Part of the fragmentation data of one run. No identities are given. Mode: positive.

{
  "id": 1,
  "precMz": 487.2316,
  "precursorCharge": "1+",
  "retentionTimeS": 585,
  "masses": [89.0597,133.0856,142.9386,185.9096,367.2848,487.2334],
  "heights": [9,6,19,6,14,100]
}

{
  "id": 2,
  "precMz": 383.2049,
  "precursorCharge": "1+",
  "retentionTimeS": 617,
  "masses": [70.0652,89.0596,207.0637,214.8749,267.1208,327.1417,376.9988,383.2063],
  "heights": [5,4,5,5,13,16,4,100]
}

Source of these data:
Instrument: Orbitrap ID-X
Run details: run type: blank; method: Orbitrap ID-X LC-MS/MS
Title: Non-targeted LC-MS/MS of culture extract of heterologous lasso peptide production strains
